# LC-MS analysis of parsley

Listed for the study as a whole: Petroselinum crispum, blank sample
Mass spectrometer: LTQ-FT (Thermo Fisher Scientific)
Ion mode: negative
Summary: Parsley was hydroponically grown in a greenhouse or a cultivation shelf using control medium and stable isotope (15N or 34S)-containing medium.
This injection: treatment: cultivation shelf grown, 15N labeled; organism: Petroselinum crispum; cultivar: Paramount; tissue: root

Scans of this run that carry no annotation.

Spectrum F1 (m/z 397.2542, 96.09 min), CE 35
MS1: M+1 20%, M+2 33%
189.054 10
195.116 5
313.121 18
333.073 6
343.302 73
353.207 31
354.126 6
358.903 5
369.404 25
379.157 100
380.050 25
382.318 4

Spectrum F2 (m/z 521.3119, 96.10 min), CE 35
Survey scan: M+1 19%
175.021 4
361.413 14
429.427 69
447.366 100
467.392 7
477.283 6
503.408 6

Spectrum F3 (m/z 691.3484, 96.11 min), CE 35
355.307 40
367.655 45
421.160 48
426.743 71
477.175 98
537.516 48
585.820 65
603.464 90
642.444 40
647.372 61
654.495 95
657.449 100
662.739 56
673.119 100

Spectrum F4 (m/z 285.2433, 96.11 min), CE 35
239.203 4
267.061 100
268.080 19

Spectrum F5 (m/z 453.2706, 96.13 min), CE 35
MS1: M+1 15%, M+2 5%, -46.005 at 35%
407.387 100
435.080 5

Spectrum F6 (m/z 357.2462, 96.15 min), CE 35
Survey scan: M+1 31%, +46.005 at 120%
229.282 5
243.072 4
273.061 4
285.314 5
297.372 5
299.331 9
323.170 5
339.312 100

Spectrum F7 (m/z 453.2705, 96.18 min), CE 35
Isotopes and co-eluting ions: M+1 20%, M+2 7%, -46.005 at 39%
407.433 100

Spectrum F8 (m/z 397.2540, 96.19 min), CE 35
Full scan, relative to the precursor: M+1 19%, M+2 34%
325.223 16
335.201 39
337.706 26
343.420 100
351.086 37
353.295 60
354.118 15
359.036 25
365.410 19
367.304 15
377.239 12
378.732 30
379.374 65
380.101 51

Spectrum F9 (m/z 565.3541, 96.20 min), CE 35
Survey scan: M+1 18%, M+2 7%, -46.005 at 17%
255.180 22
270.170 82
271.172 31
311.163 38
397.418 32
407.235 17
489.577 23
495.424 20
505.337 18
519.590 100
521.549 58
547.106 30
547.817 37
550.033 23

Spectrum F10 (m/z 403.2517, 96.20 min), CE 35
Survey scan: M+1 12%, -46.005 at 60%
149.073 13
213.076 6
303.005 4
341.160 9
345.192 4
348.241 5
355.210 4
357.067 12
359.354 43
367.162 8
385.005 100
385.672 23
386.312 6
387.408 65

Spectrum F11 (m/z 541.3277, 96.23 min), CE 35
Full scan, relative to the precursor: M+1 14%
481.459 100
495.247 14
523.014 17
523.695 15

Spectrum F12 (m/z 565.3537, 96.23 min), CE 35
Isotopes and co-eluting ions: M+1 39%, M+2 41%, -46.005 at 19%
269.170 21
270.153 31
271.023 40
355.399 24
395.448 19
497.121 40
505.342 100
507.556 21
509.139 22
513.467 32
519.402 35
521.223 48
537.503 27
547.060 55

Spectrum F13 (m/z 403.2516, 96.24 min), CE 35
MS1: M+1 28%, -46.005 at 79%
134.854 7
152.973 10
289.272 9
313.260 13
323.332 7
331.247 7
339.416 17
357.169 28
359.213 39
366.898 10
385.213 100
386.088 17
387.263 94
388.224 7

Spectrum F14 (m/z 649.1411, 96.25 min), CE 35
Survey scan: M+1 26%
435.383 5
446.453 5
527.005 7
592.428 5
595.548 8
602.324 16
603.478 12
605.256 100
607.024 8
610.580 7
612.554 5
613.243 13
631.424 17
639.974 10

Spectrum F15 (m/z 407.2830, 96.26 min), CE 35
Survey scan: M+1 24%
343.413 10
389.360 100

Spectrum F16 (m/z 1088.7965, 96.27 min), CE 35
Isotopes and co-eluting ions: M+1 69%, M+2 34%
454.408 10
460.417 10
491.431 9
713.823 60
741.476 34
758.464 46
759.495 11
789.728 17
835.961 25
902.690 14
1042.909 65
1043.821 100
1046.087 21
1074.378 17

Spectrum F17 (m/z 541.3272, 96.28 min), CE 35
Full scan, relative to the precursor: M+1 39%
481.424 100
495.501 5
497.603 5
523.297 27

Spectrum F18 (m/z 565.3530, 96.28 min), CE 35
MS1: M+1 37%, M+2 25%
268.989 34
271.193 76
353.279 26
431.156 35
432.137 33
453.547 32
491.498 55
503.265 51
507.306 26
519.253 79
521.235 100
529.362 65
547.073 79
547.676 24

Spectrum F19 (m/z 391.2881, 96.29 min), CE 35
288.843 6
327.397 15
337.297 13
345.233 100
359.145 5
373.336 96
374.452 23

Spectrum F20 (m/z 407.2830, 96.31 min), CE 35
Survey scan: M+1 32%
343.426 8
389.355 100

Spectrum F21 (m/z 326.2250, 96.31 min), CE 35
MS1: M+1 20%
134.989 100
174.139 16
175.204 7
183.027 10
183.999 4
189.150 10
242.106 17
257.282 21
258.244 8
264.869 6
308.162 27

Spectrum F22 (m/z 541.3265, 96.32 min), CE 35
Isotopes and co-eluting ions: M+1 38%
467.045 5
481.332 100
493.656 5
495.752 12
497.043 12
523.255 33

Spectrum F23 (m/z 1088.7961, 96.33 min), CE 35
504.388 9
546.523 9
572.265 21
712.328 14
713.685 9
758.754 12
759.725 16
848.834 14
860.225 8
981.383 9
1008.076 8
1030.526 7
1042.783 74
1043.704 100

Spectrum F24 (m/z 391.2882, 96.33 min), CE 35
289.046 4
327.247 13
337.261 12
345.244 67
347.258 9
373.284 100
374.380 8
375.358 14

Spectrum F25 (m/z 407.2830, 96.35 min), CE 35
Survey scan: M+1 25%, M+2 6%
343.327 8
389.339 100

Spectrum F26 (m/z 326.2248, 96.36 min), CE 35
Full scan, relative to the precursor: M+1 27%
107.081 5
135.034 100
174.032 27
175.082 18
183.050 6
189.177 13
239.278 6
242.111 25
257.226 24
258.257 7
282.333 5
298.358 9

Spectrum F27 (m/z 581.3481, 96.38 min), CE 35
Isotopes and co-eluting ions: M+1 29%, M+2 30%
333.359 9
407.398 19
431.336 12
447.380 14
507.553 8
514.288 9
535.488 100
537.261 14
538.245 7
540.007 8
542.954 7
545.330 11
562.722 16
563.656 22

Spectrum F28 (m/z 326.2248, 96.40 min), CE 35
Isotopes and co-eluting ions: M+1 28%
135.007 100
174.032 22
175.033 6
184.116 4
188.958 19
242.209 24
257.261 20
258.151 4

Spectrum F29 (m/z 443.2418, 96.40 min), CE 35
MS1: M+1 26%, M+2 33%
259.158 7
277.221 9
279.157 12
293.037 9
305.924 8
337.111 13
352.829 10
362.754 7
387.450 100
397.138 14
399.356 52
400.061 7
407.478 22
425.217 25

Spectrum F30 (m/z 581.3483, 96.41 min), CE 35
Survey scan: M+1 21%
339.171 4
351.139 7
380.877 7
407.286 5
425.428 7
429.132 5
479.305 29
491.152 4
494.829 6
526.597 6
535.298 100
537.339 21
563.522 11
565.146 4

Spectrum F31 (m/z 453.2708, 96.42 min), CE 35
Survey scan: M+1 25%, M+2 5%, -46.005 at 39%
407.361 20
408.406 100
436.025 6

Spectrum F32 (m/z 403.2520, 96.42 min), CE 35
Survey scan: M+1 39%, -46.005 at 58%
148.936 13
152.952 4
180.907 5
255.280 8
257.285 6
289.253 4
339.229 11
357.180 10
359.232 24
360.108 8
369.253 5
385.378 100

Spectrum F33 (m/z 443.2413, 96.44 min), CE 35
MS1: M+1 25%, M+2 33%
167.139 11
243.147 11
261.099 12
293.131 39
381.369 27
387.412 100
388.324 20
389.379 15
396.797 35
397.416 11
398.453 12
399.351 31
406.763 12
425.111 79

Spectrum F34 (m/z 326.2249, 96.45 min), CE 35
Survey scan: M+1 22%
107.142 15
134.978 100
136.079 33
174.221 50
175.183 41
175.962 17
189.128 29
242.179 12
243.180 25
257.243 26
258.308 13
283.066 33
309.331 88
311.313 13

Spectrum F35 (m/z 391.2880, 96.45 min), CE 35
327.383 18
345.162 51
373.232 100
374.266 12

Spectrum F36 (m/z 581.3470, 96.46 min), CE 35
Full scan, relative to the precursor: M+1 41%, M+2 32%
296.904 8
333.394 11
359.131 7
380.906 19
389.029 7
431.271 8
432.665 7
501.378 7
527.591 7
535.393 100
537.355 29
553.526 8
563.460 20
564.412 11

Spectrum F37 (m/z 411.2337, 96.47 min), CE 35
225.149 4
339.308 100
341.337 6
353.184 11
357.275 21
364.725 13
365.449 7
367.255 26
375.168 12
379.198 12
389.379 6
393.436 42
394.057 11
395.199 28

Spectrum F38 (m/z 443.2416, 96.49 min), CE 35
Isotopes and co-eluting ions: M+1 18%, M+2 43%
233.243 12
237.080 12
293.081 20
353.436 14
370.316 10
371.248 14
387.391 100
388.292 10
389.247 13
397.137 16
399.398 49
406.149 11
407.414 29
425.408 46

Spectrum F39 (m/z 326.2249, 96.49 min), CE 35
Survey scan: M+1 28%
135.085 100
136.097 36
174.060 14
175.022 16
176.049 12
189.113 14
190.127 17
239.146 8
243.257 19
257.313 28
258.139 25
265.186 12
283.118 13
309.374 41

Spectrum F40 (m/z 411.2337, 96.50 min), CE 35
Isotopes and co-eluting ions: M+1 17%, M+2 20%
339.364 100
352.923 9
357.381 16
365.307 16
367.139 46
375.347 8
381.320 8
390.400 14
391.408 17
392.461 51
393.302 47
393.991 7
395.277 20
396.142 10

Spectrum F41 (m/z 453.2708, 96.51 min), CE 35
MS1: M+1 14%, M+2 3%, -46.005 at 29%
407.450 13
408.379 100
435.964 6

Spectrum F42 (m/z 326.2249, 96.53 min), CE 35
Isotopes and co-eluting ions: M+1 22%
135.073 100
136.102 19
174.119 24
175.079 21
189.141 20
190.087 6
239.239 5
242.116 19
243.228 12
257.324 17
258.269 17
283.190 13
309.304 23
311.271 5

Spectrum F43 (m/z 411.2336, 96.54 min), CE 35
241.043 4
281.154 14
297.271 6
339.374 100
357.162 20
365.193 8
367.240 21
391.458 11
392.460 54
393.469 24
395.318 16

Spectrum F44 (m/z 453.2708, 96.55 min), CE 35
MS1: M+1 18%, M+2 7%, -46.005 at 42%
407.325 11
408.335 100

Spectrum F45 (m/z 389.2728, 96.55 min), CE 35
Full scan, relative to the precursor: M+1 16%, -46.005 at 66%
371.320 100
372.392 13
373.447 11

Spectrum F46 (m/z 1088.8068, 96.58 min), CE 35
596.503 10
726.680 5
740.457 14
758.983 32
789.474 36
791.032 5
998.668 8
999.917 5
1024.894 13
1042.514 14
1043.650 100
1045.192 15
1080.847 16

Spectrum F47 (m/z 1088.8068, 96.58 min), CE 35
500.435 31
722.784 11
740.634 82
746.997 9
758.443 43
776.521 14
789.600 13
914.769 16
1024.787 9
1040.383 10
1042.739 100
1046.756 11
1069.285 9
1074.606 11

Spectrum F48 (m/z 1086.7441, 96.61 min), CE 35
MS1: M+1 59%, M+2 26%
458.496 4
712.687 13
713.713 5
756.219 27
756.865 6
757.891 15
758.729 30
900.047 5
912.715 5
1040.536 100
1041.212 9
1042.403 5
1068.558 6
1072.919 11

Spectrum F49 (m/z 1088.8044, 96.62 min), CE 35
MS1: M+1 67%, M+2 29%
530.622 18
713.702 13
745.661 13
746.450 33
758.320 29
759.441 31
760.636 27
762.652 15
763.448 37
837.869 16
878.567 23
1043.748 83
1044.774 100
1073.620 12

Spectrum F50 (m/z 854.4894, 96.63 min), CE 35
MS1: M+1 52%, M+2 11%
478.375 11
524.162 16
525.223 7
554.336 4
555.299 5
556.337 4
759.430 10
808.435 90
809.385 100
837.220 6

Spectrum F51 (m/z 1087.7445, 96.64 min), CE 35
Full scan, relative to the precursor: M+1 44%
675.309 5
756.692 54
757.665 16
759.081 17
759.823 5
789.287 4
926.585 7
1003.211 11
1040.807 84
1041.772 100
1063.557 10
1070.511 5

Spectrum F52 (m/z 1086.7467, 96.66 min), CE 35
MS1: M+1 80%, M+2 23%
712.566 14
716.822 4
756.238 17
757.616 8
758.386 8
787.742 15
956.535 4
1040.569 100
1068.186 10
1072.034 5

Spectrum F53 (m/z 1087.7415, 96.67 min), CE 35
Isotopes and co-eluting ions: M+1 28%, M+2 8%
712.623 11
713.903 11
756.463 38
757.532 20
758.558 24
759.416 26
831.848 19
838.101 16
1025.503 33
1027.823 10
1040.566 57
1041.681 100
1043.639 11
1069.789 22

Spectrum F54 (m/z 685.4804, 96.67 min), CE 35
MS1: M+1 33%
255.293 29
279.219 100
280.234 34
423.410 15
424.324 10
625.467 5
642.608 4
668.249 15
669.517 6

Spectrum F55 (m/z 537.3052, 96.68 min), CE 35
298.364 17
319.356 19
381.440 23
389.312 24
431.439 20
444.273 23
449.435 57
453.113 27
465.352 29
493.287 40
514.679 22
519.118 63
519.828 100
521.508 39

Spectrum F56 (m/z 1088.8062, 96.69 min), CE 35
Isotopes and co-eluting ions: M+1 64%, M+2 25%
455.694 6
714.451 13
741.586 6
758.994 6
759.944 23
760.821 22
762.275 20
840.793 10
888.281 5
937.091 17
942.897 8
982.059 7
1044.537 100
1072.868 6

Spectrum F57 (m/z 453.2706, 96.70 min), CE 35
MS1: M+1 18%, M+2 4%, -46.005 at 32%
407.346 100
435.176 5

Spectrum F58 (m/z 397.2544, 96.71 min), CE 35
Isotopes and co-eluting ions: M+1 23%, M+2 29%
207.133 5
241.092 8
251.270 13
309.082 7
325.206 64
343.335 72
351.340 29
353.247 31
365.440 11
367.412 8
369.260 15
377.300 18
379.139 100
379.968 30

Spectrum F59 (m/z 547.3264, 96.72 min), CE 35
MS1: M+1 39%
175.026 7
387.433 20
455.434 73
473.386 100
529.371 5

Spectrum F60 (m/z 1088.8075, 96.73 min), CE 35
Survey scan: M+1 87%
347.228 7
686.683 5
712.297 7
713.593 11
740.605 9
747.348 8
758.795 22
789.465 7
817.826 7
846.965 6
1000.251 12
1042.560 100
1043.467 21
